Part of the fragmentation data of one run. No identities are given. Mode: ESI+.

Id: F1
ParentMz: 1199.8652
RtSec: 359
mz: [413.266,414.269,415.281,416.284,417.288,433.291,434.294,807.571,808.576]
intensity: [9,3,100,25,3,27,7,16,8]

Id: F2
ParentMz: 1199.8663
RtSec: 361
mz: [86.095,98.094,102.057,120.081,129.102,130.063,136.074,144.061,160.108,204.085,226.083,267.119,279.139,312.149,343.163,355.690,370.147,413.277,415.283,416.288,433.289,434.201,434.291,560.532,736.979,786.165,808.569,842.090,860.052,938.508,946.299,958.496,1050.610,1076.351,1133.547,1168.083]
intensity: [9,6,8,15,22,6,7,7,6,6,8,6,7,9,7,7,7,10,100,17,24,7,15,6,7,7,8,6,11,6,7,7,6,7,6,7]

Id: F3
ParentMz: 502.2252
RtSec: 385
mz: [121.100,123.122,128.108,136.074,139.036,140.065,163.116,182.097,183.104,184.105,196.113,197.119,211.065,214.073,228.081,229.090,230.093,240.175,243.176,261.039,268.911,295.093,308.167,341.218,354.713,368.990,379.345,380.304,398.149,408.128,409.209,424.745,427.136,428.196,466.238,486.375]
intensity: [5,5,8,4,5,7,4,7,16,10,14,7,5,6,18,100,16,4,4,5,4,4,6,5,4,5,4,4,5,5,4,4,5,4,4,5]

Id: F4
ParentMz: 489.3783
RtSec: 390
mz: [95.085,97.080,105.068,109.103,116.071,119.087,123.114,133.094,134.098,138.113,144.078,155.015,158.089,166.057,175.121,183.098,189.100,193.042,197.110,200.093,221.134,225.042,229.005,251.122,315.265,337.170,346.155,353.210,354.006,373.007,411.337,447.695,455.324,455.805,472.346,487.381]
intensity: [28,47,55,30,83,36,26,44,26,28,28,40,100,26,81,26,28,30,54,36,29,39,27,26,27,31,26,30,34,31,37,33,42,35,32,35]

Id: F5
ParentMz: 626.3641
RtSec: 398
mz: [135.114,197.123,250.041,286.068,287.077,292.297,293.304,310.303,317.206,331.949,390.277,393.968,394.971,413.967,416.975,455.995,457.002,476.990,477.983,478.984,480.004,534.316,535.323,540.003,541.005,542.008,559.027,560.025,608.366,622.027,622.974,623.031,624.034,624.182]
intensity: [3,3,2,3,2,22,6,2,4,2,4,3,3,3,3,2,4,2,3,2,3,7,4,3,9,4,4,2,3,5,2,100,41,3]

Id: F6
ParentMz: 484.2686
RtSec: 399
mz: [183.101,196.111,197.117,198.120]
intensity: [2,12,100,14]

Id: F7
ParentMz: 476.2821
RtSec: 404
mz: [91.053,104.107,106.072,109.107,114.088,124.034,125.000,129.069,133.101,145.102,149.025,157.101,159.117,166.055,172.023,181.025,183.109,184.072,188.035,189.038,210.112,232.087,233.103,234.101,240.099,246.110,251.180,287.919,309.231,341.184,410.265,411.267,412.284,413.287,414.308,474.259]
intensity: [9,27,8,7,7,10,39,7,14,18,12,10,21,25,8,43,14,100,12,9,7,7,16,8,32,9,7,10,11,13,97,32,59,23,8,41]

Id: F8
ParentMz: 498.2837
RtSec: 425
mz: [196.111,197.117,198.120,210.127,211.133,212.136,483.264,498.283]
intensity: [5,49,7,11,100,15,2,29]

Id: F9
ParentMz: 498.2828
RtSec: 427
mz: [196.109,197.117,198.120,210.126,211.132,212.136,498.282]
intensity: [9,54,6,15,100,16,26]

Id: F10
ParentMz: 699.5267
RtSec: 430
mz: [95.085,105.072,107.085,109.100,119.084,121.100,131.085,133.099,135.080,135.116,145.101,147.116,149.130,157.100,159.117,161.131,171.117,175.146,177.162,185.132,187.145,189.126,189.164,203.177,213.161,243.209,245.224,263.237,269.225,270.229,287.236,288.239,338.269,360.249,361.253,362.267]
intensity: [16,15,17,15,27,24,32,38,12,14,18,16,14,12,17,27,24,27,13,34,15,13,32,56,14,13,55,22,61,14,100,15,20,65,18,45]

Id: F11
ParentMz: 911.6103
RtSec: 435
mz: [133.101,136.075,137.078,165.054,166.057,182.080,183.084,185.132,189.163,203.178,245.225,259.240,269.225,287.235,288.239,294.315,312.325,398.303,422.301,444.309,445.312,448.318,466.292,466.322,467.294,467.326,468.307,469.310]
intensity: [2,32,3,28,3,100,10,3,3,10,5,3,7,13,3,4,3,3,2,8,2,2,18,13,6,4,12,4]

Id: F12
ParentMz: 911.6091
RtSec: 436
mz: [119.084,120.082,121.101,123.117,133.100,136.075,137.078,155.010,165.054,166.054,177.166,182.080,183.083,185.129,187.149,189.164,201.166,203.175,245.225,269.224,287.237,288.240,294.319,312.325,422.295,424.242,444.307,466.291,466.324,467.294,467.336,468.306,469.313,576.366]
intensity: [3,2,5,2,3,27,3,3,25,5,3,100,7,3,4,2,3,5,4,9,20,3,9,4,2,2,6,13,12,11,6,9,4,2]

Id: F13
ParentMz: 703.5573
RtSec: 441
mz: [90.052,99.000,125.058,140.108,147.117,149.094,176.148,178.984,184.073,184.148,185.080,189.129,190.015,195.979,242.894,253.133,263.234,272.955,281.135,298.064,325.297,335.283,336.291,350.262,352.285,374.265,375.264,377.309,381.294,390.229,474.276,518.835,558.356,565.747,667.932,701.498]
intensity: [20,8,6,7,14,8,7,8,100,6,13,9,13,8,8,7,24,6,7,8,7,6,8,16,22,45,27,7,8,7,7,9,6,6,6,6]

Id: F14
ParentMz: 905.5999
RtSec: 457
mz: [104.051,131.086,133.030,136.074,150.057,165.053,182.079,185.128,209.125,211.145,223.146,412.278,424.213,446.323,458.266,459.268,460.269,461.264,468.305,469.304,470.332,471.342,472.344,474.230]
intensity: [2,2,3,7,13,4,26,3,2,2,3,3,2,3,100,36,11,3,12,7,9,11,3,2]

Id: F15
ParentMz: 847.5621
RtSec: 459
mz: [104.052,119.084,133.031,133.100,147.116,150.057,151.060,152.053,171.116,175.145,185.132,189.162,203.177,245.225,259.239,269.224,287.235,288.238,364.282,388.283,412.284,434.267,435.270,436.279,437.285]
intensity: [9,3,13,3,2,69,4,3,2,3,2,5,11,4,2,9,15,3,9,8,9,100,28,16,4]

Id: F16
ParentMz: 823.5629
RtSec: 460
mz: [104.052,133.031,150.057,151.059,263.235,318.275,364.281,365.286,366.278,412.285,413.290,414.293,434.264,450.295]
intensity: [12,15,100,4,3,4,30,5,4,18,3,4,3,2]

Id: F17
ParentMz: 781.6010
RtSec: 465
mz: [118.086,120.080,150.058,166.084,188.067,376.279,377.281,402.295,403.295,412.276,413.281,424.278,425.281,426.293,427.296,428.298]
intensity: [7,10,4,13,5,14,12,24,3,23,6,32,33,100,29,4]

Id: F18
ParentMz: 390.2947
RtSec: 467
mz: [120.080,136.993,140.983,142.978,144.976,146.989,149.020,154.083,155.984,156.995,157.988,159.019,161.007,166.086,168.994,169.994,170.992,172.974,173.990,177.989,178.982,182.003,185.020,188.984,189.991,192.995,194.003,194.993,197.994,199.007,213.002,221.021,222.980,223.004,239.027,390.293]
intensity: [18,5,5,12,9,5,6,14,10,8,7,6,6,7,8,6,15,7,6,5,8,6,5,12,5,12,6,5,5,7,9,6,5,6,6,100]

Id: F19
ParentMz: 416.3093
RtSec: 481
mz: [87.029,93.069,95.084,102.055,104.052,105.056,106.045,109.101,119.084,120.079,121.098,123.116,132.100,133.030,133.100,134.034,135.027,135.114,150.057,151.061,152.054,166.085,171.114,203.178,259.204,259.240,269.222,287.235,290.283,292.262,320.291,321.294,366.297,367.300,368.306,416.310]
intensity: [2,3,6,10,56,2,3,4,3,29,7,3,4,100,4,10,5,6,88,11,6,8,3,4,3,2,3,4,2,4,19,4,61,21,4,3]

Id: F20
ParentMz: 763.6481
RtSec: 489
mz: [83.085,97.099,118.084,121.100,141.074,145.097,148.117,165.162,184.073,213.154,247.244,262.252,265.248,267.092,279.230,280.194,330.196,335.247,336.318,337.326,359.214,361.161,364.317,379.174,380.016,382.328,383.339,384.183,385.176,422.924,454.313,466.820,469.326,496.173,539.113,551.726]
intensity: [7,6,100,5,5,6,6,5,9,5,10,7,8,6,9,6,5,9,16,6,7,5,13,9,5,53,18,5,6,6,8,7,7,5,5,5]

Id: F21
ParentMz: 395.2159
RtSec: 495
mz: [116.973,140.982,141.017,142.998,145.012,148.959,149.011,156.977,157.014,158.992,161.006,162.987,170.993,172.989,173.009,174.989,176.984,177.004,178.999,181.048,184.985,185.007,187.002,189.003,190.007,191.000,191.015,195.066,199.026,203.020,217.039,313.164,325.146,347.185,349.185,367.194]
intensity: [17,10,8,16,11,21,15,21,20,23,15,9,27,13,37,87,32,35,14,18,10,21,10,100,8,16,17,12,19,22,13,17,10,9,9,26]

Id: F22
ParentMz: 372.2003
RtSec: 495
mz: [116.982,128.979,145.014,148.959,149.006,150.965,152.990,153.019,156.977,157.018,158.993,162.967,162.991,163.026,164.991,167.037,170.993,171.029,172.991,173.012,174.987,177.000,178.999,181.049,185.008,187.023,189.003,191.001,191.017,203.017,205.007,227.064,229.038,283.024,327.156,367.186]
intensity: [24,11,19,13,19,11,11,20,30,29,12,16,13,17,12,21,35,11,17,16,100,29,13,34,32,16,65,21,19,17,16,12,12,13,20,12]

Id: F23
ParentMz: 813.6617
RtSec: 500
mz: [184.071,418.325,419.328,420.327]
intensity: [15,100,27,3]

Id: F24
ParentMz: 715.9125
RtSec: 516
mz: [114.057,126.055,127.110,128.041,131.081,138.050,144.064,162.921,166.079,168.062,169.061,175.105,184.072,186.073,204.084,229.050,252.058,252.267,264.265,265.270,282.273,359.739,408.172,409.924,420.014,421.289,490.494,502.495,510.590,511.167,520.502,521.506,548.755,632.939,644.652,665.996]
intensity: [7,31,6,9,7,6,14,5,5,13,6,5,6,46,54,6,5,10,100,24,19,7,5,5,7,5,7,16,5,6,42,14,5,5,5,5]

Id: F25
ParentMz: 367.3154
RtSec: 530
mz: [107.084,109.101,121.101,130.062,137.096,147.112,159.114,160.976,161.128,163.072,205.202,209.878,230.115,237.137,308.213,367.316]
intensity: [7,5,5,9,6,4,4,5,5,5,5,4,5,5,4,100]

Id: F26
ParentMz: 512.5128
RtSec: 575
mz: [82.063,104.102,119.008,133.974,139.078,142.936,167.084,168.918,186.931,191.089,215.176,229.185,232.214,264.270,326.800,330.848,343.764,351.161,361.922,484.165,509.244,512.514]
intensity: [2,1,1,1,1,13,1,2,1,1,1,1,1,1,2,1,2,1,1,1,1,100]

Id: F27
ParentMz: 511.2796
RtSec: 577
mz: [142.936,160.945,169.919,213.994,222.004,232.182,252.267,259.218,262.246,316.814,320.343,344.907,345.054,428.054]
intensity: [100,7,7,5,6,5,6,5,6,6,6,5,5,5]

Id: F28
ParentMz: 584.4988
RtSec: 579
mz: [107.083,110.104,123.114,125.099,149.088,175.150,185.140,190.076,192.084,233.228,237.187,241.212,250.251,257.182,262.250,263.250,264.259,280.260,281.262,293.238,302.824,434.180,489.303,490.663,548.507,549.523,558.030,581.216,581.309]
intensity: [8,3,3,5,3,3,3,3,3,3,4,4,16,3,100,20,4,32,4,4,3,3,3,3,3,3,4,3,3]

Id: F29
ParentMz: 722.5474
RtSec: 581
mz: [105.068,145.057,162.048,164.921,165.964,177.088,184.073,226.869,234.167,238.013,239.879,245.096,383.405,486.892,524.180,538.517,539.511,540.536,603.513,605.036,722.547]
intensity: [2,2,3,5,2,2,7,2,2,2,2,2,3,2,2,2,2,2,2,2,100]

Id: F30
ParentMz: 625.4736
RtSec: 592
mz: [393.965,413.969,455.982,475.990,477.985,478.981,540.000,541.006,558.008,559.008,622.024,623.026,623.468,625.471]
intensity: [4,4,3,5,6,2,12,5,4,2,100,46,4,6]

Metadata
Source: Mus musculus
Acquired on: impact
Health: healthy
Method: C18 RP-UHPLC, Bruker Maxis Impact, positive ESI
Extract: methanol-water (1:1)
Material: caecum tissue
Dataset: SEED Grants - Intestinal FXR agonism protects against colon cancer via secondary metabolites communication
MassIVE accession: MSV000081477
